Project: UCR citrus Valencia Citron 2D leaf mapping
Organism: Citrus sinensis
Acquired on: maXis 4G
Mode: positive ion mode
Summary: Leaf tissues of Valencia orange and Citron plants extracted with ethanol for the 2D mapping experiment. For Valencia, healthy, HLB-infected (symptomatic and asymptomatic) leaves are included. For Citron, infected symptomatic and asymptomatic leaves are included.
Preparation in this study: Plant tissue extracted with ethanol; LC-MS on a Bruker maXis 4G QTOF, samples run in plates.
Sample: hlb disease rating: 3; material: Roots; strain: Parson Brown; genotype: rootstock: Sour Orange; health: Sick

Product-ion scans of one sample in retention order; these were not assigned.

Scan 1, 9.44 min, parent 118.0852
76.926 (5), 118.085 (100)

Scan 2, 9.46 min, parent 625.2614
169.068 (5), 185.948 (5), 392.376 (5), 420.230 (10), 421.233 (8), 433.963 (5), 451.207 (10), 466.243 (10), 467.237 (5), 492.233 (8), 493.265 (6), 494.264 (9), 495.278 (7), 496.840 (8), 503.223 (5), 504.260 (8), 523.229 (5), 537.247 (6), 538.251 (14), 539.264 (13), 540.001 (5), 547.238 (5), 565.240 (15), 566.241 (6), 581.277 (7), 589.741 (6), 622.022 (13), 625.265 (100)

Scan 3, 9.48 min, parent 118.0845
76.931 (9), 110.056 (10), 118.085 (100)

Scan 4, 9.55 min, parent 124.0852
80.050 (4), 83.060 (3), 84.958 (6), 100.036 (6), 106.061 (4), 107.062 (3), 124.085 (100)

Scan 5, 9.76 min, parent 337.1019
107.091 (16), 122.959 (13), 156.883 (9), 183.112 (13), 188.983 (8), 227.839 (12), 233.107 (13), 248.858 (8), 252.917 (16), 284.943 (17), 289.901 (16), 293.884 (10), 298.891 (20), 308.839 (11), 311.943 (12), 312.904 (9), 314.892 (9), 315.990 (5), 318.879 (9), 319.121 (7), 335.256 (8), 337.106 (100)

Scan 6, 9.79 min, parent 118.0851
94.941 (5), 118.085 (100)

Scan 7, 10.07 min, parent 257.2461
81.065 (23), 89.058 (100), 93.063 (28), 97.064 (30), 103.073 (23), 111.078 (30), 145.118 (24), 149.140 (24), 161.123 (23), 173.154 (27), 188.984 (19), 189.044 (24), 195.040 (57), 196.141 (23), 201.946 (32), 210.919 (25), 212.940 (35), 213.054 (18), 216.083 (26), 228.974 (27), 229.044 (24), 233.904 (25), 233.940 (23), 234.942 (27), 243.064 (52), 251.946 (37), 252.943 (68), 253.939 (51)

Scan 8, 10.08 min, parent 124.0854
88.025 (3), 124.086 (100)

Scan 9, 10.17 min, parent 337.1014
78.992 (14), 80.946 (12), 261.916 (8), 268.877 (12), 268.946 (7), 295.076 (12), 302.016 (12), 314.870 (9), 316.166 (10), 330.892 (13), 335.216 (9), 337.104 (100)

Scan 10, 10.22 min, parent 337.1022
80.946 (10), 119.994 (9), 139.149 (10), 155.066 (12), 162.911 (12), 173.099 (14), 209.028 (7), 253.926 (15), 261.064 (15), 270.849 (9), 274.816 (5), 275.917 (11), 278.950 (10), 286.878 (17), 290.891 (14), 293.198 (9), 295.254 (6), 296.687 (15), 306.667 (14), 306.894 (12), 308.904 (26), 310.839 (8), 313.207 (8), 321.870 (14), 327.391 (17), 334.386 (17), 335.175 (11), 337.107 (100)

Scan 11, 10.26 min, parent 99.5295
88.004 (53), 88.018 (28), 88.035 (47), 96.010 (65), 97.010 (100)

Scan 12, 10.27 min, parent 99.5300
88.004 (67), 97.008 (100)

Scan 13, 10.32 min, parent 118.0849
76.904 (4), 76.931 (3), 94.041 (2), 96.939 (4), 96.994 (3), 107.016 (4), 115.036 (5), 118.084 (100)

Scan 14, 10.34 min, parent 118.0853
84.987 (6), 118.085 (100)

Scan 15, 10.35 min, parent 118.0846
92.031 (6), 103.938 (3), 103.954 (5), 118.084 (100)

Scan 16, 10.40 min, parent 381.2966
130.999 (1), 198.067 (2), 213.120 (2), 223.049 (1), 224.049 (2), 240.154 (2), 245.161 (2), 247.051 (1), 293.939 (2), 294.889 (1), 304.862 (2), 314.973 (1), 321.244 (2), 341.234 (2), 342.241 (3), 344.238 (1), 345.042 (2), 356.089 (1), 359.255 (5), 360.248 (3), 361.011 (1), 363.324 (1), 364.227 (1), 373.930 (1), 378.268 (2), 378.786 (17), 379.290 (9), 381.298 (100)

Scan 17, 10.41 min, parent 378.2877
85.100 (6), 86.106 (3), 99.113 (2), 112.025 (3), 121.104 (4), 131.000 (5), 141.165 (2), 149.011 (2), 223.041 (3), 225.148 (3), 226.029 (3), 245.159 (4), 250.965 (4), 269.922 (4), 291.119 (3), 298.889 (3), 312.886 (4), 314.098 (3), 326.303 (2), 341.236 (13), 341.305 (8), 342.226 (4), 354.907 (4), 357.009 (2), 359.245 (24), 359.322 (4), 360.256 (2), 378.286 (100)

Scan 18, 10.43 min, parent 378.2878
103.073 (6), 112.028 (13), 121.031 (9), 149.009 (6), 167.017 (8), 223.050 (20), 229.101 (6), 243.823 (11), 245.139 (17), 246.164 (6), 267.262 (12), 268.270 (14), 308.867 (7), 308.908 (7), 313.775 (9), 319.191 (11), 323.220 (7), 337.849 (6), 341.241 (7), 342.322 (9), 343.083 (10), 359.244 (15), 359.312 (10), 360.255 (16), 360.309 (10), 361.324 (9), 367.336 (8), 378.292 (100)

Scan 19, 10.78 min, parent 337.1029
109.104 (14), 158.962 (5), 200.919 (8), 201.917 (10), 226.962 (17), 246.990 (8), 252.269 (10), 270.874 (13), 272.831 (5), 277.206 (9), 290.819 (16), 291.900 (14), 293.885 (16), 294.860 (12), 305.930 (6), 307.868 (8), 308.997 (13), 310.845 (11), 311.887 (16), 313.866 (9), 315.052 (8), 319.278 (7), 335.039 (7), 337.101 (100)

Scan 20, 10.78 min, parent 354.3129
75.026 (37), 80.950 (20), 81.068 (21), 95.009 (15), 117.073 (34), 139.082 (20), 145.097 (27), 151.150 (17), 181.118 (11), 252.975 (21), 288.900 (22), 309.908 (30), 313.281 (25), 324.844 (24), 329.674 (17), 329.860 (32), 331.258 (19), 331.303 (100), 331.370 (27), 332.305 (23), 333.394 (23), 333.815 (23), 348.858 (18), 349.008 (29), 349.312 (35)

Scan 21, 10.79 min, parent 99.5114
88.004 (32), 88.019 (31), 96.015 (31), 97.008 (100), 98.010 (41)

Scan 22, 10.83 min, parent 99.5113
88.005 (68), 97.010 (100), 98.004 (26)

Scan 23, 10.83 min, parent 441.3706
82.943 (5), 121.102 (4), 151.146 (4), 162.907 (5), 163.906 (4), 177.170 (8), 185.039 (6), 191.177 (13), 233.186 (11), 293.870 (6), 303.078 (7), 303.240 (4), 322.962 (8), 333.826 (5), 343.269 (6), 380.736 (4), 395.806 (13), 396.003 (5), 397.769 (5), 401.031 (4), 413.745 (5), 420.790 (4), 439.845 (4), 441.375 (100)

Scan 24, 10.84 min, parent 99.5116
97.008 (62), 98.006 (20), 99.512 (100)

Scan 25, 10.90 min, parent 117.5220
76.931 (100), 112.952 (60)

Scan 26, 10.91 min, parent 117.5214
76.920 (40), 113.021 (80), 115.961 (100)

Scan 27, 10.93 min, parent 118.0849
115.003 (4), 118.085 (100)

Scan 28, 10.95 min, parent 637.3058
192.071 (9), 407.219 (9), 416.993 (6), 421.235 (7), 422.254 (7), 445.253 (7), 459.213 (11), 460.240 (7), 470.175 (8), 475.227 (6), 476.156 (6), 476.210 (7), 486.194 (7), 486.244 (9), 499.214 (9), 500.224 (6), 503.230 (12), 531.246 (12), 534.254 (6), 549.281 (13), 559.270 (42), 559.444 (6), 560.271 (29), 587.265 (17), 619.289 (100), 620.290 (10), 620.340 (9), 637.306 (94)

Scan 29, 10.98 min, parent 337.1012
121.050 (58), 141.166 (76), 158.959 (73), 161.964 (64), 162.901 (79), 224.886 (76), 228.908 (70), 266.834 (61), 267.846 (85), 289.850 (79), 292.139 (82), 303.868 (73), 306.865 (85), 307.879 (64), 308.894 (64), 310.848 (76), 312.867 (48), 313.874 (73), 315.846 (61), 328.758 (100), 329.372 (61)

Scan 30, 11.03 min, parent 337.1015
99.985 (10), 167.885 (14), 185.130 (15), 200.043 (13), 251.162 (10), 252.158 (13), 288.157 (10), 288.860 (11), 303.360 (12), 305.884 (12), 307.881 (11), 310.878 (19), 311.818 (10), 314.179 (9), 314.310 (5), 330.890 (17), 331.881 (7), 332.219 (7), 337.103 (100)

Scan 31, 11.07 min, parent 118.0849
76.930 (4), 118.086 (100)

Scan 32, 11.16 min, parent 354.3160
76.026 (11), 77.003 (12), 113.076 (9), 140.959 (11), 162.999 (8), 177.007 (11), 183.072 (14), 209.037 (14), 229.083 (9), 254.165 (9), 275.011 (10), 313.287 (25), 326.825 (11), 331.301 (68), 332.309 (7), 349.315 (8), 354.315 (100)

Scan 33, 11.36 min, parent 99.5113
88.002 (88), 88.023 (100), 97.008 (59)

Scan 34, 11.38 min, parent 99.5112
87.966 (10), 97.009 (100), 97.097 (21), 98.009 (15)

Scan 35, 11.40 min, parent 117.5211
97.947 (44), 103.060 (84), 110.956 (100)

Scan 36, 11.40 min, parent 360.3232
80.950 (7), 162.910 (10), 179.176 (7), 225.878 (6), 227.024 (5), 275.016 (7), 277.092 (7), 294.867 (4), 298.861 (7), 325.844 (12), 335.830 (11), 336.993 (5), 356.982 (7), 360.326 (100)

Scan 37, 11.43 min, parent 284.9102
115.963 (16), 116.973 (24), 138.130 (18), 150.107 (25), 157.083 (21), 175.868 (20), 192.870 (16), 195.089 (18), 201.036 (20), 210.880 (14), 213.991 (19), 214.915 (17), 215.898 (21), 220.881 (17), 233.903 (51), 238.871 (31), 241.860 (17), 245.880 (17), 251.903 (25), 255.886 (22), 256.889 (31), 261.893 (80), 262.876 (21), 263.895 (47), 267.134 (15), 279.845 (21), 279.906 (100), 283.264 (21)

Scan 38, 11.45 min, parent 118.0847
76.934 (7), 107.018 (6), 118.085 (100)

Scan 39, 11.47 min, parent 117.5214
77.933 (74), 94.934 (100), 102.946 (71), 107.967 (65)

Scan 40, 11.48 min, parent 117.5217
85.946 (100), 94.944 (46), 112.951 (41)

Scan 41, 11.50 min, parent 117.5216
78.029 (85), 94.048 (88), 94.941 (100)

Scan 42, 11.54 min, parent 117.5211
76.913 (95), 76.935 (100), 77.934 (79), 94.939 (68), 98.007 (58), 98.947 (53), 104.938 (58)

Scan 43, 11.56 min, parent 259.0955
90.977 (8), 115.963 (8), 133.100 (8), 142.964 (10), 158.986 (8), 168.003 (7), 178.126 (11), 185.873 (14), 203.030 (10), 216.928 (12), 217.053 (7), 218.138 (14), 227.048 (17), 232.863 (8), 234.943 (9), 236.193 (12), 251.902 (6), 252.910 (6), 252.951 (20), 253.906 (8), 253.942 (17), 255.904 (8), 256.880 (7), 259.099 (100)

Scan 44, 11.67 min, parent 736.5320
161.971 (3), 185.886 (2), 186.028 (2), 202.042 (2), 251.183 (2), 300.967 (2), 302.824 (2), 317.780 (2), 321.162 (2), 341.976 (3), 365.727 (2), 430.913 (2), 482.302 (2), 508.726 (2), 509.754 (2), 510.299 (2), 526.178 (2), 575.441 (2), 633.700 (2), 642.708 (2), 678.996 (2), 699.668 (2), 700.585 (2), 724.020 (2), 726.176 (2), 732.945 (2), 734.000 (2), 736.537 (100)

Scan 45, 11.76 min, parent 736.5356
117.959 (3), 164.924 (2), 201.998 (3), 203.052 (2), 320.255 (3), 400.756 (5), 428.915 (3), 454.966 (3), 458.791 (3), 470.905 (2), 476.836 (3), 477.081 (3), 482.326 (3), 504.668 (3), 552.344 (4), 557.671 (3), 623.536 (3), 629.641 (3), 638.596 (4), 646.556 (4), 655.679 (4), 660.623 (3), 670.778 (3), 670.977 (3), 721.352 (3), 728.503 (3), 731.562 (4), 736.536 (100)

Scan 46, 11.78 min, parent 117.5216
95.015 (100)

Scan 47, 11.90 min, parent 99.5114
74.934 (28), 83.082 (62), 88.005 (75), 89.001 (30), 97.008 (100), 98.008 (62)

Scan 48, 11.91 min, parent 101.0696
91.023 (6), 101.070 (100)

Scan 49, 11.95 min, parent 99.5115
74.936 (91), 88.004 (100), 97.010 (91)

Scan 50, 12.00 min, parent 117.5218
76.932 (100), 92.949 (32)

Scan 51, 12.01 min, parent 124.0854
82.064 (1), 83.059 (1), 84.053 (1), 97.104 (1), 124.086 (100)
